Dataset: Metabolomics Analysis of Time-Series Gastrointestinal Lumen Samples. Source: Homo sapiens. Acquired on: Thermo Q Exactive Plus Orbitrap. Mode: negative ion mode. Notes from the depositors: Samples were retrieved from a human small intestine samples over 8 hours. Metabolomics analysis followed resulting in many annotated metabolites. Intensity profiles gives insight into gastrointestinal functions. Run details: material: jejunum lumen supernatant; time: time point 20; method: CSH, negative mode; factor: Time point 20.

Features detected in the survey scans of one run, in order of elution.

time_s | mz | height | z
701 | 579.0037 | 8.2e4 | -
701 | 619.0188 | 7.9e4 | -
701 | 142.0219 | 7.9e4 | -
702 | 212.0960 | 1.9e5 | -
702 | 482.9843 | 1.8e5 | -
702 | 495.0046 | 1.5e5 | -
702 | 440.9965 | 5.6e5 | -
702 | 212.1344 | 5.5e5 | -
702 | 455.2492 | 1.3e5 | -
702 | 232.9784 | 7.4e4 | -
702 | 426.9322 | 2.2e5 | -
702 | 155.9455 | 1.3e5 | -
702 | 210.9307 | 6.4e4 | -
703 | 118.9680 | 2.3e5 | -
703 | 384.9701 | 1.6e5 | -
703 | 166.9924 | 7.4e4 | -
703 | 334.9493 | 1.3e5 | -
704 | 394.2616 | 1.4e5 | -
704 | 368.2459 | 4.1e5 | -
704 | 212.0517 | 2.3e5 | -
704 | 208.9335 | 1.5e5 | -
704 | 215.0808 | 1.1e5 | -
705 | 331.2663 | 6.1e5 | -
705 | 141.0218 | 3.8e5 | -
705 | 140.9861 | 3.7e5 | -
705 | 450.3130 | 2.6e5 | -
705 | 196.0238 | 1.5e5 | -
705 | 269.2479 | 9.4e4 | -
705 | 235.9785 | 8.8e4 | -
705 | 233.9230 | 8.6e4 | -
705 | 389.2900 | 8.4e4 | -
705 | 412.9656 | 1.8e5 | -
705 | 352.9767 | 9.8e4 | -
705 | 255.1528 | 7.3e4 | -
705 | 425.3373 | 7.1e4 | -
706 | 141.0091 | 3.7e5 | -
706 | 391.4314 | 1.7e5 | -
706 | 151.0386 | 8.2e4 | -
706 | 383.1735 | 3.3e5 | -
706 | 198.0581 | 2.6e5 | -
706 | 391.3172 | 2.4e5 | -
706 | 352.2118 | 2.2e5 | -
706 | 258.0786 | 1.8e5 | -
706 | 141.0240 | 1.4e5 | -
706 | 186.0383 | 9.6e4 | -
706 | 672.4129 | 9.5e4 | -
706 | 234.9808 | 7.1e4 | -
707 | 269.0875 | 5.1e5 | -
707 | 225.1095 | 3.0e5 | -
707 | 240.1050 | 2.6e5 | -
707 | 194.9874 | 2.5e5 | -
707 | 332.9945 | 1.9e5 | -
707 | 136.9896 | 1.7e5 | -
707 | 221.1536 | 1.5e5 | -
707 | 174.1119 | 1.0e5 | -
707 | 277.0273 | 9.8e4 | -
707 | 212.0926 | 4.5e5 | -
707 | 426.9809 | 3.4e5 | -
707 | 135.0343 | 2.3e5 | -
707 | 508.3739 | 1.9e5 | -
707 | 535.3661 | 9.5e4 | -
707 | 231.9777 | 9.3e4 | -
707 | 183.0318 | 7.4e4 | -
707 | 223.0256 | 7.0e4 | -
707 | 242.9843 | 6.7e4 | -
707 | 298.1290 | 6.7e5 | -
707 | 316.1031 | 5.9e5 | -
707 | 143.0196 | 4.8e5 | -
707 | 140.9845 | 4.6e5 | -
707 | 356.2795 | 3.1e5 | -
707 | 274.1805 | 2.5e5 | -
707 | 468.9686 | 1.9e5 | -
707 | 391.4245 | 1.9e5 | -
707 | 391.1408 | 1.2e5 | -
707 | 143.0697 | 9.6e4 | -
707 | 226.0533 | 9.3e4 | -
707 | 409.3062 | 9.0e4 | -
707 | 466.3266 | 8.7e4 | -
707 | 287.1967 | 8.2e4 | -
707 | 144.1095 | 8.0e4 | -
707 | 146.0233 | 7.9e4 | -
708 | 276.9908 | 6.5e5 | -
708 | 344.9781 | 5.9e5 | -
708 | 141.0089 | 3.6e5 | -
708 | 256.0820 | 3.2e5 | -
708 | 209.0658 | 2.1e5 | -
708 | 372.2743 | 2.6e5 | 1
708 | 341.1267 | 2.0e5 | -
708 | 330.9624 | 1.7e5 | -
708 | 125.0416 | 9.5e4 | -
708 | 270.9741 | 8.7e4 | -
708 | 217.0380 | 8.3e4 | -
709 | 141.0454 | 4.3e5 | -
709 | 262.9753 | 2.4e5 | -
709 | 233.1538 | 1.6e5 | -
709 | 232.9785 | 6.4e4 | -
709 | 357.2823 | 2.5e5 | -
709 | 300.1255 | 2.2e5 | -
709 | 215.0812 | 8.2e4 | -
710 | 230.0479 | 6.0e5 | -
710 | 465.3238 | 4.1e5 | -
710 | 141.0091 | 3.2e5 | -
710 | 137.0260 | 2.7e5 | -
710 | 272.0952 | 2.0e5 | -
710 | 332.2697 | 9.9e4 | -
710 | 140.1065 | 9.6e4 | -
710 | 435.3402 | 9.2e4 | -
710 | 188.9703 | 8.2e4 | -
710 | 395.2899 | 7.2e4 | -
710 | 141.0517 | 5.5e5 | -
710 | 577.4129 | 4.0e5 | -
710 | 141.0472 | 3.7e5 | -
710 | 417.3210 | 2.8e5 | -
710 | 363.2562 | 2.4e5 | -
710 | 314.9269 | 2.2e5 | -
710 | 403.3056 | 1.9e5 | -
710 | 173.9561 | 9.8e4 | -
710 | 126.3435 | 8.3e4 | -
710 | 168.0286 | 8.0e4 | -
711 | 933.7244 | 2.2e5 | -
711 | 778.5931 | 1.9e5 | -
711 | 276.9419 | 1.8e5 | -
711 | 480.9876 | 9.1e4 | -
711 | 469.2644 | 3.2e5 | 1
711 | 344.1344 | 3.1e5 | -
711 | 248.9961 | 1.7e5 | -
711 | 154.9946 | 1.7e5 | -
711 | 171.0186 | 8.9e4 | -
711 | 160.0964 | 8.5e4 | -
712 | 819.6377 | 3.9e5 | -
712 | 445.3526 | 1.9e5 | -
712 | 115.9191 | 1.8e5 | -
712 | 394.2617 | 1.7e5 | -
712 | 208.9334 | 1.7e5 | -
712 | 417.3040 | 1.6e5 | -
712 | 426.9321 | 1.5e5 | -
712 | 423.2750 | 9.3e4 | -
712 | 156.9795 | 9.1e4 | -
712 | 384.9698 | 9.1e4 | -
712 | 843.8890 | 8.4e4 | -
712 | 492.3608 | 4.7e5 | -
712 | 388.0286 | 3.0e5 | -
712 | 387.0612 | 2.7e5 | -
712 | 777.5906 | 2.6e5 | -
712 | 450.3135 | 2.3e5 | -
712 | 336.9632 | 2.2e5 | -
712 | 316.9834 | 1.7e5 | -
712 | 391.4260 | 1.6e5 | -
712 | 396.9296 | 1.4e5 | -
712 | 380.2711 | 8.2e4 | -
713 | 358.9451 | 2.9e5 | -
713 | 135.0343 | 2.7e5 | -
713 | 405.3025 | 2.4e5 | -
713 | 1002.8066 | 2.2e5 | -
713 | 344.9294 | 1.6e5 | -
713 | 619.0182 | 7.6e4 | -
713 | 215.0809 | 7.3e4 | -
713 | 705.5516 | 2.8e5 | 1
713 | 1115.8881 | 2.3e5 | -
713 | 409.2435 | 1.6e5 | -
713 | 759.6160 | 7.1e4 | -
713 | 159.9741 | 2.6e5 | -
713 | 418.9659 | 1.4e5 | -
714 | 140.9861 | 3.2e5 | -
714 | 805.6228 | 8.1e4 | -
714 | 334.1057 | 7.0e4 | -
714 | 306.9547 | 6.5e4 | -
714 | 413.0019 | 2.4e5 | -
715 | 262.0201 | 2.1e5 | -
715 | 123.0105 | 7.5e4 | -
715 | 286.9110 | 7.5e4 | -
715 | 262.9264 | 6.4e4 | -
715 | 212.0995 | 1.7e5 | -
715 | 388.9575 | 8.8e4 | -
716 | 1001.8040 | 2.7e5 | -
716 | 212.0514 | 2.5e5 | -
716 | 1013.8223 | 1.4e5 | -
716 | 1003.8072 | 1.4e5 | -
716 | 215.0811 | 8.7e4 | -
716 | 282.9747 | 8.7e4 | -
716 | 221.1535 | 7.4e4 | -
716 | 482.3316 | 2.0e5 | -
716 | 445.2202 | 1.8e5 | -
716 | 339.1991 | 1.5e5 | -
716 | 414.9976 | 1.4e5 | -
716 | 210.9306 | 8.9e4 | -
716 | 379.2793 | 7.6e4 | -
716 | 269.2476 | 7.5e4 | -
716 | 417.3040 | 7.3e4 | -
717 | 304.2099 | 1.8e5 | -
717 | 429.0130 | 7.1e4 | -
717 | 373.3133 | 6.3e4 | -
718 | 142.0218 | 6.7e4 | -
718 | 148.1116 | 1.6e5 | -
718 | 469.2101 | 7.5e4 | -
718 | 392.2708 | 6.9e4 | -
718 | 238.9676 | 6.2e4 | -
719 | 320.9701 | 1.8e5 | -
719 | 440.9479 | 1.5e5 | -
719 | 384.9702 | 8.3e4 | -
